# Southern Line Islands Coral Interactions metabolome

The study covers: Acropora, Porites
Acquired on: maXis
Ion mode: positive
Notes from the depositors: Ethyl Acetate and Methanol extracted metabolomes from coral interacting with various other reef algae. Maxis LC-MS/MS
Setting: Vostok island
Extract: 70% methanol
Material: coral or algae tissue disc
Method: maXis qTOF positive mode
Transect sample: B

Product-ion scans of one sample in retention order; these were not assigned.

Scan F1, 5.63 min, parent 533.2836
- tall: 148.0037 / 152.9991 / 160.0152 / 196.0619 / 222.9875 / 226.9548 / 270.1168 / 285.1245 / 300.8314 / 305.1445 / 309.1418 / 310.1400 / 324.3509 / 350.8735 / 357.1798 / 379.0349 / 386.4720 / 399.8379 / 405.2286 / 415.0594 / 431.0113 / 435.1906 / 451.8723 / 485.5496 / 487.2879 / 502.2911 / 516.8383
- medium: 229.1941

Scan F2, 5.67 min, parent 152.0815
- tall: 87.0233 / 147.0271
- medium: 96.0269 / 97.0046 / 102.0455 / 105.0326 / 116.9292 / 124.0084 / 130.9470 / 133.0043 / 138.0229 / 139.0232 / 142.0100 / 148.9787
- short: 123.9552 / 125.0056 / 135.1064

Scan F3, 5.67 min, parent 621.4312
- tall: 621.4219
- short: 107.9655 / 212.0367 / 251.1150 / 268.9798 / 274.1883 / 275.1217 / 279.1174 / 302.1343 / 305.1690 / 335.2117 / 349.1199 / 349.1617 / 357.1310 / 359.1763 / 371.9197 / 390.8314 / 391.2840 / 405.1086 / 437.1955 / 451.5172 / 465.2334 / 495.9950 / 509.6558 / 561.7545 / 584.0433 / 586.8653 / 615.2916

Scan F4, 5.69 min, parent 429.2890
- tall: 119.0847 / 132.9818 / 135.0739 / 135.1132 / 137.0985 / 163.0710 / 164.9419 / 190.9951 / 215.1315 / 216.0755 / 221.9277 / 245.1488 / 255.1236 / 258.2166 / 268.8752 / 276.9204 / 280.2657 / 281.0626 / 289.1548 / 290.2252 / 293.0497 / 332.3898 / 332.9307 / 345.1410 / 367.2478 / 387.2352 / 391.1776 / 411.1315

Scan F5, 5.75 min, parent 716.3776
- tall: 276.2685 / 294.2807
- medium: 96.0815 / 107.0924 / 123.1146 / 124.1192 / 193.1964 / 217.2009 / 233.2221 / 247.2474 / 260.2546 / 261.0804 / 262.2588 / 265.3200 / 276.9485 / 277.2756 / 295.2769 / 312.2959 / 389.1451 / 437.1941 / 536.2979 / 536.8696 / 536.9434 / 540.7642 / 578.8838 / 583.9661 / 698.3707 / 713.4489

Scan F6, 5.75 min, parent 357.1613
- tall: 130.9993 / 150.0966 / 289.1412
- medium: 76.9488 / 97.0673 / 98.9766 / 101.0246 / 103.0572 / 110.9765 / 112.9879 / 116.0120 / 130.0897 / 133.0047 / 133.0667 / 134.9906 / 151.0947 / 154.9452 / 156.0372 / 157.0457 / 201.0820 / 203.0653 / 217.0420 / 249.9021 / 252.0398 / 279.0375 / 317.1719 / 321.0116 / 342.2187

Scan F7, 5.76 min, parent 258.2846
- tall: 76.8877 / 112.9562 / 117.0196 / 124.0062 / 125.0790 / 132.0859 / 133.0919 / 134.0834 / 136.9235 / 139.0067 / 140.9163 / 144.0809 / 147.1032 / 151.0091 / 156.0845 / 158.0975 / 173.0343 / 174.1566 / 178.9059 / 182.9213 / 185.1217 / 186.9160 / 195.1155 / 196.9072 / 211.0351 / 218.9373 / 234.9490 / 253.9519

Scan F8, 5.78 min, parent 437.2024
- tall: 101.0608 / 107.0535 / 122.0724 / 122.1032 / 153.0584 / 173.0842 / 174.1306 / 193.0832 / 218.9346 / 237.1475 / 252.0907 / 256.0626 / 275.1153 / 277.1029 / 283.2862 / 300.9008 / 310.0772 / 321.2046 / 322.1613 / 328.3890 / 330.6724 / 332.8403 / 346.8406 / 355.9362 / 360.8646 / 363.3036 / 397.3667 / 416.3015

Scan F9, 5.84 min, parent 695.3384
- tall: 138.1000 / 163.0531 / 176.1478 / 198.0846 / 226.9397 / 229.1247 / 244.2116 / 251.1084 / 261.2203 / 262.2296 / 277.1356 / 323.1438 / 356.1421 / 365.1109 / 389.1880 / 413.1110 / 437.1949 / 440.8051 / 464.8294 / 491.2805 / 521.8090 / 573.4897 / 592.2530 / 613.0369 / 614.7974 / 622.8974 / 643.6470 / 692.6095

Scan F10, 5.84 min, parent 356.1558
- tall: 277.1385 / 293.0530 / 311.0718
- medium: 121.1021 / 124.9898 / 133.1079 / 143.9661 / 147.1139 / 147.1308 / 156.0346 / 158.0724 / 163.1497 / 194.0908 / 202.1020 / 208.0645 / 219.0255 / 220.8733 / 228.0664 / 229.0644 / 249.0343 / 261.8687 / 263.1974 / 275.0521 / 277.7654 / 278.0276 / 289.1072 / 309.3866 / 356.1516

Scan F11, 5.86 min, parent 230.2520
- tall: 175.0972 / 188.0730
- medium: 106.0773 / 128.9503 / 129.9648 / 130.0646 / 131.0038 / 145.0883 / 158.9770 / 160.0761 / 160.8950 / 170.0910 / 172.1086 / 173.9307 / 185.9566 / 188.1342 / 189.0772 / 189.1210 / 189.2250 / 190.2421 / 203.0936 / 204.1017
- short: 156.0073

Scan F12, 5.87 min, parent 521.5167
- tall: 451.4932 / 498.4975
- medium: 101.0586 / 113.0598 / 133.0872 / 143.0744 / 167.0727 / 185.0810 / 249.1474 / 275.1181 / 323.2297 / 359.8967 / 371.1981 / 377.2196 / 389.2508 / 395.4758 / 405.2484 / 421.4005 / 437.2563 / 438.1765 / 442.9724 / 445.1113 / 445.2162 / 455.3182 / 460.4885 / 475.8099 / 480.4859 / 488.1578

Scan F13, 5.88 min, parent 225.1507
- tall: 101.9518 / 138.9675
- medium: 104.9570 / 107.0697 / 117.9925 / 120.9532 / 128.9548 / 129.0701 / 140.9576 / 142.9791 / 145.0930 / 155.0789 / 156.9716 / 158.9067 / 160.0151 / 166.9549 / 174.9845 / 181.0230 / 190.0362 / 196.1146 / 209.9838 / 221.0952
- short: 148.9518

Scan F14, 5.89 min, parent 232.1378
- tall: 188.0706
- medium: 99.0459 / 111.0813 / 118.0660 / 118.9435 / 131.0698 / 149.0903 / 159.0379 / 160.0785 / 162.1040 / 169.0284 / 170.9408 / 172.1164 / 174.0724 / 175.1002 / 176.1029 / 189.0754 / 190.0691 / 190.1240 / 202.0914 / 203.0948 / 204.0928 / 216.9362 / 218.8959 / 232.1381
- short: 130.0669 / 157.8347 / 190.1789

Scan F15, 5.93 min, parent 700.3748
- tall: 437.1969 / 697.3546
- medium: 135.0043 / 145.0474 / 175.1190 / 198.1321 / 200.2078 / 293.0697 / 295.9764 / 360.2213 / 360.9166 / 377.2773 / 381.1880 / 393.2819 / 428.9019 / 429.1080 / 438.2151 / 449.0963 / 455.3094 / 495.8035 / 518.8123 / 535.2699 / 540.6941 / 595.4731 / 596.7122 / 617.4746 / 697.4472 / 698.3484

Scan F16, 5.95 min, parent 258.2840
- tall: 106.9626 / 122.0655 / 133.0885 / 163.0302 / 179.9454
- medium: 109.1037 / 128.0590 / 136.9212 / 146.0680 / 146.0934 / 153.9977 / 160.1158 / 162.1267 / 184.1155 / 189.0388 / 189.1017 / 190.0252 / 207.0695 / 216.0079 / 216.9293 / 218.9312 / 223.1359 / 229.0312 / 229.1155 / 235.9471 / 248.0521
- short: 134.0395 / 161.0010

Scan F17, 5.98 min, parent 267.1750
- tall: 98.9839
- medium: 143.0005 / 158.1825 / 201.0818 / 210.1857 / 212.8981 / 218.0927 / 223.1270 / 233.1095 / 250.1505
- short: 117.0216 / 117.0711 / 118.9109 / 144.0974 / 167.0855 / 186.9948 / 189.1620 / 195.0792 / 197.0774 / 205.1237 / 207.0437 / 219.8481

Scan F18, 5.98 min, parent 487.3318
- tall: 487.3245
- medium: 93.0717 / 107.0862 / 118.0790 / 137.1333 / 138.0695 / 143.0838 / 148.0859 / 150.0907 / 151.1508 / 152.1066 / 167.1087 / 184.0750 / 214.0467 / 217.2001 / 221.0744 / 229.0131 / 235.2078 / 269.1198 / 283.1382 / 285.8304 / 315.1721 / 317.1504 / 393.0926 / 413.4103 / 430.8333 / 446.2834 / 454.1933

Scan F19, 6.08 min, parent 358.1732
- tall: 228.0533 / 277.1378
- medium: 121.0979 / 123.1176 / 131.0007 / 147.0851 / 153.0535 / 156.0328 / 175.8920 / 191.0201 / 219.0451 / 224.0381 / 237.0678 / 247.1725 / 248.0871 / 249.1321 / 263.0106 / 263.1365 / 278.1458 / 298.3066 / 302.6710 / 307.1018 / 310.1683 / 311.9655 / 314.1454 / 315.1861 / 335.1936 / 339.3972

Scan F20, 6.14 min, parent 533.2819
- tall: 104.1080 / 132.1049 / 153.0040 / 184.0859 / 196.1147 / 203.0511 / 225.0518 / 226.0830 / 230.0233 / 234.9913 / 259.2058 / 275.1281 / 276.1160 / 279.1438 / 288.8670 / 290.1708 / 315.1546 / 339.1401 / 364.1532 / 384.3736 / 455.1569 / 456.8314 / 461.2363
- medium: 165.0875 / 197.1389 / 230.0505 / 369.1877 / 452.5365

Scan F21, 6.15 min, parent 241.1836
- tall: 171.1058
- medium: 87.9018 / 105.0671 / 106.0691 / 107.0862 / 114.0524 / 121.0978 / 139.0019 / 140.9635 / 149.1001 / 158.1024 / 159.9824 / 172.1060 / 177.9195 / 183.0639 / 184.1237 / 185.1216 / 194.1879 / 198.1210 / 213.9158 / 222.9844 / 226.0741
- short: 156.1739 / 220.2142

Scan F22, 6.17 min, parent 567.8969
- tall: 184.0742
- medium: 124.0815 / 202.1672 / 225.0786 / 241.0464 / 253.1152 / 290.1742 / 295.1145 / 303.1912 / 315.1970 / 333.0831 / 349.2126 / 383.2467 / 385.2911 / 387.9954 / 420.2329 / 424.2654 / 451.1067 / 455.7813 / 464.5464 / 465.1471 / 476.5266 / 477.1394 / 482.8035 / 506.5911 / 534.3636 / 566.2750 / 566.3201

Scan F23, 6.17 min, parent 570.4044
- tall: 163.0709 / 179.1019 / 259.1672 / 263.1296 / 272.1190 / 277.1886 / 289.1546 / 319.6543 / 350.8398 / 465.5550 / 567.3928 / 567.8846
- medium: 184.0702 / 286.3322 / 301.1282 / 313.2812 / 334.2719 / 355.0951 / 358.1508 / 370.2171 / 426.9672 / 451.0305 / 521.6273 / 521.9955 / 528.9851 / 567.9311 / 568.3240 / 568.3823

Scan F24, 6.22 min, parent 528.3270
- tall: 105.0672 / 109.1029 / 131.0859 / 135.1133 / 137.0636 / 137.0962 / 137.1302 / 141.0652 / 159.1132 / 160.1210 / 174.1330 / 175.0008 / 177.1214 / 183.1206 / 201.0059 / 211.2086 / 229.2052 / 259.2058 / 263.1169 / 277.1490 / 277.8719 / 285.2254 / 303.2596 / 313.1406 / 313.2075 / 333.2468 / 362.0221 / 392.8051

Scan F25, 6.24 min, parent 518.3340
- tall: 184.0732
- medium: 104.1093 / 125.0033 / 135.1225 / 212.0656 / 233.0945 / 251.1763 / 264.1357 / 265.1093 / 276.1228 / 322.1680 / 335.2662 / 343.0771 / 395.4879 / 491.1353
- short: 105.1060 / 149.1317 / 161.0946 / 166.1993 / 185.0621 / 275.1216 / 317.1578 / 335.1243 / 378.1559 / 415.2419 / 431.2799 / 500.3348 / 503.3488

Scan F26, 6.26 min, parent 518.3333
- tall: 184.0709 / 295.0904
- medium: 119.0868 / 121.1065 / 147.9672 / 149.0927 / 163.1522 / 237.1195 / 243.2098 / 249.1065 / 281.1591 / 291.2193 / 291.8922 / 294.8340 / 301.1453 / 303.0964 / 379.3679 / 392.8481 / 395.0800 / 405.2763 / 415.2293 / 428.3410 / 429.1206 / 447.2048 / 457.2355 / 472.2868 / 475.2152 / 516.3177

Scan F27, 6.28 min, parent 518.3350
- tall: 184.0727
- medium: 104.1068 / 258.1054 / 353.2994 / 518.3273
- short: 93.0659 / 124.1191 / 125.0023 / 127.0408 / 129.0519 / 137.0937 / 162.1369 / 163.1496 / 185.0728 / 217.1062 / 243.2045 / 264.1151 / 267.1545 / 277.1487 / 287.1982 / 289.1511 / 290.1096 / 291.1275 / 301.1349 / 392.9387 / 411.1310 / 462.2625 / 500.3805

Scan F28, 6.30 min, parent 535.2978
- tall: 104.1056 / 109.1101 / 135.1179 / 147.0351 / 178.1028 / 179.1030 / 234.1410 / 267.1224 / 270.9746 / 277.1368 / 292.0387 / 293.0702 / 378.4231 / 428.2598
- medium: 105.1142 / 132.0982 / 134.9930 / 149.0127 / 268.1382 / 280.1558 / 285.1784 / 353.0730 / 375.2511 / 381.2159 / 404.1437 / 471.7296 / 475.2679 / 533.3523

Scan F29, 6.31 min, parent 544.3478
- tall: 184.0739
- medium: 104.1081 / 395.9813
- short: 107.0904 / 125.0028 / 146.0971 / 186.0844 / 202.1192 / 210.0937 / 219.1525 / 258.1133 / 264.9766 / 275.1613 / 281.9309 / 335.1388 / 362.1358 / 386.4761 / 393.4247 / 407.4875 / 430.1277 / 468.0581 / 483.2644 / 484.2394 / 484.2700 / 489.2847 / 507.9991 / 526.3163 / 542.3346

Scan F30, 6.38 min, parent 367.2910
- tall: 179.1452 / 317.8708
- medium: 100.0170 / 113.0599 / 117.0713 / 123.0861 / 131.0882 / 140.1213 / 146.0971 / 171.1207 / 171.1415 / 173.1391 / 176.1560 / 189.1705 / 191.1438 / 223.0857 / 229.0738 / 246.9253 / 256.2599 / 258.2775 / 279.1607 / 301.1424 / 311.1750 / 321.2837 / 322.2803 / 335.1608 / 355.8272 / 365.2560

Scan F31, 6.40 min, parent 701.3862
- tall: 117.0906 / 336.1815 / 379.2830 / 387.2236 / 408.1868 / 435.1615 / 437.1915 / 438.2038 / 446.8475 / 513.0085 / 634.3200 / 644.2687 / 658.0728
- medium: 98.9192 / 204.1786 / 269.2227 / 307.1643 / 343.2504 / 366.1653 / 406.2188 / 407.1701 / 425.1433 / 475.2330 / 525.1868 / 576.9652 / 613.0422 / 623.2109 / 676.3589

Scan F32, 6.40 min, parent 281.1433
- tall: 109.1032 / 149.0242 / 224.1261
- medium: 98.9608 / 99.0796 / 105.0729 / 112.9921 / 113.9568 / 123.0770 / 134.0765 / 136.9261 / 137.0589 / 137.1125 / 139.0114 / 140.9856 / 150.0234 / 163.1117 / 170.1119 / 173.0552 / 184.0806 / 186.0653 / 195.0905 / 206.9208 / 220.0549 / 225.1297 / 226.0472 / 250.0091 / 279.1073

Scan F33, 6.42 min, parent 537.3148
- tall: 104.1064 / 111.0457 / 136.9959 / 213.0318 / 215.1285 / 235.1012 / 245.0303 / 252.1440 / 277.1375 / 277.2052 / 281.1092 / 286.3255 / 289.1546 / 290.0556 / 290.1980 / 308.0439 / 323.2584 / 335.1535 / 348.9933 / 353.1550 / 392.1858 / 434.4641 / 451.4915 / 454.7919 / 467.2873 / 478.3401 / 535.2612 / 535.3062

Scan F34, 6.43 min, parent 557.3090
- tall: 95.0871 / 144.1310 / 147.1163 / 198.0787 / 203.1808 / 205.1609 / 237.2141 / 239.2392 / 243.2888 / 245.0929 / 249.1443 / 275.2569 / 277.1569 / 278.0907 / 282.1680 / 291.1459 / 319.0639 / 326.9079 / 337.1857 / 352.0786 / 377.1540 / 385.0255 / 396.0778 / 429.9128 / 484.2960 / 529.3926 / 555.3361 / 557.3018

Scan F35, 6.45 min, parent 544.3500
- tall: 184.0740
- short: 104.1093 / 124.0305 / 124.9988 / 145.1052 / 151.0165 / 169.0027 / 184.1120 / 185.0747 / 202.9973 / 224.9056 / 227.1408 / 235.1299 / 237.1412 / 243.0903 / 258.1091 / 269.2376 / 301.1815 / 344.9783 / 345.9660 / 374.2300 / 392.0402 / 424.4687 / 442.4833 / 451.4811 / 458.7352 / 484.2612 / 541.3090

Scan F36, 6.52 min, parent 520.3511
- tall: 184.0758
- medium: 98.9845 / 104.1070 / 236.1474 / 237.1542 / 502.3347
- short: 93.0775 / 125.0012 / 127.0880 / 133.1309 / 163.1116 / 169.0129 / 186.0807 / 199.1393 / 201.7797 / 217.0478 / 250.2041 / 292.9099 / 293.1211 / 313.2601 / 395.4759 / 403.7234 / 406.8929 / 408.3555 / 409.4502 / 460.2553 / 509.1074 / 518.3822

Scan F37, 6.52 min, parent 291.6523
- tall: 249.1862
- medium: 98.9014 / 98.9905 / 140.1070 / 159.9044 / 179.0682 / 203.1049 / 250.1884
- short: 91.0552 / 96.0893 / 99.0222 / 106.9648 / 113.9929 / 119.0217 / 121.1000 / 135.0392 / 135.1178 / 156.0322 / 160.0857 / 160.1310 / 162.0863 / 171.0892 / 179.1108 / 180.0764 / 184.0777 / 191.0721 / 194.9320 / 210.9714

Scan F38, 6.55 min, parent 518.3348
- tall: 104.1074 / 184.0754 / 459.2456
- medium: 117.0713 / 122.1053 / 123.0881 / 134.1042 / 163.1501 / 173.1365 / 181.1544 / 215.0352 / 215.1870 / 217.0421 / 243.2107 / 244.2077 / 245.2287 / 250.1823 / 261.2285 / 277.1358 / 306.0945 / 313.2690 / 338.8802 / 343.9367 / 355.1179 / 362.4237 / 451.4664 / 464.0879 / 504.3612

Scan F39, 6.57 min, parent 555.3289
- tall: 289.1549
- medium: 233.0921 / 307.1622
- short: 120.9659 / 137.1359 / 177.0284 / 234.0954 / 239.2343 / 252.1095 / 279.1906 / 287.2003 / 290.1573 / 291.1646 / 293.1342 / 313.2747 / 555.3210

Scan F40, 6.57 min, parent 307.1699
- tall: 133.0668 / 136.9308 / 184.0744
- medium: 97.0183 / 104.0517 / 105.0081 / 120.0838 / 122.1053 / 123.0837 / 124.9989 / 133.0920 / 148.1152 / 174.1042 / 178.9778 / 189.1732 / 193.9679 / 195.9143 / 210.9687 / 211.1046 / 217.0011 / 229.0195 / 233.9645 / 259.9274 / 266.1865 / 268.0894 / 269.9207 / 288.9012 / 290.1271

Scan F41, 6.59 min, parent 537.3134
- tall: 95.0115 / 98.9806 / 130.0760 / 132.1019 / 196.0897 / 225.1564 / 235.1317 / 237.9448 / 242.2840 / 248.0492 / 249.1475 / 252.1251 / 255.1299 / 256.2980 / 259.1929 / 267.2066 / 270.3163 / 271.1226 / 278.1538 / 299.2489 / 337.1675 / 433.2620 / 478.3533 / 507.3217 / 507.4428 / 518.4866 / 534.3270 / 535.3777

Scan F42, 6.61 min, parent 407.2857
- tall: 133.0621 / 389.2688
- medium: 120.0794 / 123.0439 / 130.0398 / 140.9565 / 167.1089 / 193.0829 / 228.1828 / 232.1808 / 240.9322 / 249.0941 / 254.9869 / 260.2321 / 262.0751 / 272.3227 / 280.1990 / 282.2918 / 297.1490 / 307.1469 / 318.1794 / 318.2043 / 322.3038 / 332.1975 / 337.1968 / 387.1522 / 387.2371 / 405.2927

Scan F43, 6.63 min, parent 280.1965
- tall: 224.1295
- medium: 150.0917 / 195.0863 / 280.1928
- short: 109.1013 / 109.1226 / 118.9285 / 120.9294 / 122.1031 / 123.0440 / 136.1123 / 136.9322 / 137.0955 / 147.1141 / 149.0234 / 151.0930 / 152.1101 / 153.0763 / 154.1190 / 154.9367 / 164.1021 / 165.0878 / 176.8832 / 180.0713 / 184.0754 / 194.0820 / 220.1201 / 225.1311

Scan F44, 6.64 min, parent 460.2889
- tall: 286.2018 / 419.2539
- medium: 132.1020 / 137.1336 / 161.9978 / 174.0780 / 194.9946 / 214.1753 / 223.0234 / 223.0947 / 230.1373 / 231.1086 / 233.0704 / 269.2215 / 280.9828 / 287.2090 / 308.8972 / 329.3527 / 339.2749 / 342.2559 / 343.2634 / 387.2162 / 391.1425 / 401.2498 / 417.2330 / 419.2060 / 429.2739 / 455.4421

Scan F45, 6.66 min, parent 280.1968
- tall: 224.1268
- medium: 119.0825 / 150.0933 / 168.0293 / 194.0799 / 195.0864
- short: 48.0365 / 87.8627 / 108.0585 / 109.0997 / 111.0793 / 123.0792 / 130.9970 / 137.0123 / 138.1304 / 140.9210 / 147.0802 / 150.1372 / 151.0923 / 152.1092 / 154.9378 / 162.9516 / 165.0897 / 176.9572 / 182.1116 / 195.9978 / 225.1288 / 239.1006

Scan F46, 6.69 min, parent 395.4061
- tall: 140.1428 / 353.0574
- medium: 104.1084 / 119.0856 / 123.1188 / 124.0414 / 124.9319 / 133.0677 / 158.0398 / 159.0321 / 167.0958 / 191.1022 / 205.0866 / 214.0787 / 223.0288 / 234.8965 / 237.1408 / 269.1295 / 285.1175 / 305.1302 / 308.0680 / 329.2003 / 336.8858 / 338.0448 / 339.2131 / 351.1975 / 381.8995 / 393.2701

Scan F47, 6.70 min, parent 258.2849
- tall: 135.9217 / 136.9311 / 154.9431 / 162.9436 / 171.1049 / 256.2010
- medium: 62.0897 / 97.0652 / 104.1116 / 105.1141 / 112.9942 / 115.0792 / 118.9212 / 123.9994 / 130.0238 / 149.1341 / 155.0740 / 167.1010 / 172.1142 / 180.0763 / 180.9561 / 183.0693 / 191.1491 / 192.9529 / 198.0846 / 198.9146 / 198.9708 / 208.9498

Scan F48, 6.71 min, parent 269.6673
- tall: 98.9835 / 184.0730
- medium: 104.1078 / 112.9751 / 123.0836 / 124.9965 / 130.0215 / 135.9171 / 147.1115 / 155.0913 / 166.0632 / 180.9521 / 181.0230 / 191.1794 / 194.9903 / 199.0634 / 201.0481 / 201.0876 / 208.1027 / 210.9598 / 213.1335 / 226.0501 / 226.0860 / 236.9817 / 243.0218 / 246.9000 / 248.9433 / 252.9157

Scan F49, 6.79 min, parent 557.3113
- tall: 239.2395 / 313.2743 / 331.2804
- medium: 99.0757 / 104.1105 / 117.0734 / 123.1194 / 137.1311 / 138.1375 / 141.0912 / 147.0102 / 165.0978 / 171.0997 / 181.1570 / 187.1474 / 217.1564 / 222.2273 / 282.1113 / 289.1493 / 290.1506 / 295.2411 / 343.1398 / 357.1535 / 357.6501 / 417.2422 / 424.2287 / 436.0048 / 555.3602

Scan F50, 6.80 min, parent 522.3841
- tall: 184.0741 / 236.1490 / 504.3586
- medium: 104.1060 / 185.0742 / 237.1513 / 339.2913 / 433.2896 / 434.3005 / 435.3033
- short: 105.1110 / 130.1247 / 133.1011 / 144.1000 / 157.0407 / 210.0848 / 233.0368 / 239.0883 / 246.0534 / 251.1275 / 308.1174 / 349.6890 / 377.0073 / 407.8491 / 417.2997 / 427.2059 / 466.8659 / 504.3997

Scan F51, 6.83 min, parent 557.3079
- tall: 313.2738
- medium: 95.0853 / 109.0252 / 109.0395 / 137.1328 / 168.0804 / 201.9863 / 219.9813 / 239.2359 / 308.7398 / 314.2773 / 331.2886 / 421.8139 / 429.3151 / 458.3008 / 460.5447 / 469.2733 / 555.7142
- short: 123.1213 / 195.2241 / 240.2382 / 257.2489 / 289.1652 / 350.1398 / 352.1015 / 381.3015 / 482.3559 / 506.8651
